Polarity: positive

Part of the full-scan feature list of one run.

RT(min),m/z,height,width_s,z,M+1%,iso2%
14.32,427.389,4.4e1,5,-,-,-
14.32,542.428,4.1e1,6,-,-,-
14.33,366.325,3.7e1,4,-,-,-
14.34,659.509,3.9e1,5,-,-,-
14.34,476.425,3.8e1,4,-,-,-
14.35,526.434,1.2e2,50,-,-,-
14.35,659.521,3.9e1,14,-,-,-
14.35,531.405,3.7e1,4,-,-,-
14.35,439.392,3.5e1,4,-,-,-
14.36,572.441,6.0e1,7,-,-,-
14.36,424.377,5.8e1,18,-,-,-
14.36,453.412,3.8e1,4,-,-,-
14.36,616.470,3.7e1,6,-,-,-
14.36,480.452,3.4e1,3,-,-,-
14.37,482.406,9.9e1,35,-,-,-
14.37,186.981,6.7e1,4,-,-,-
14.37,512.416,4.8e1,5,-,-,-
14.37,394.351,4.6e1,6,-,-,-
14.38,496.423,6.2e1,20,-,-,-
14.38,476.414,5.5e1,6,-,-,-
14.38,149.022,4.3e1,5,-,-,-
14.38,422.378,4.1e1,4,-,-,-
14.38,401.292,3.4e1,8,-,-,-
14.38,408.365,6.6e1,33,1,40,-
14.38,462.413,3.8e1,8,-,-,-
14.38,584.473,3.4e1,9,-,-,-
14.39,484.389,7.3e1,5,-,-,-
14.39,556.441,4.3e1,7,-,-,-
14.39,542.434,3.4e1,4,-,-,-
14.39,747.575,3.1e1,11,-,-,-
14.41,498.401,5.4e1,32,-,-,-
14.41,366.319,4.9e1,4,-,-,-
14.42,102.128,5.3e1,47,-,-,-
14.42,445.329,3.2e1,8,-,-,-
14.43,443.331,4.4e1,7,-,-,-
14.43,483.412,3.4e1,7,-,-,-
14.44,614.489,1.0e2,14,-,-,-
14.44,464.426,7.2e1,10,-,-,-
14.44,427.385,4.8e1,9,-,-,-
14.44,142.991,4.5e1,7,-,-,-
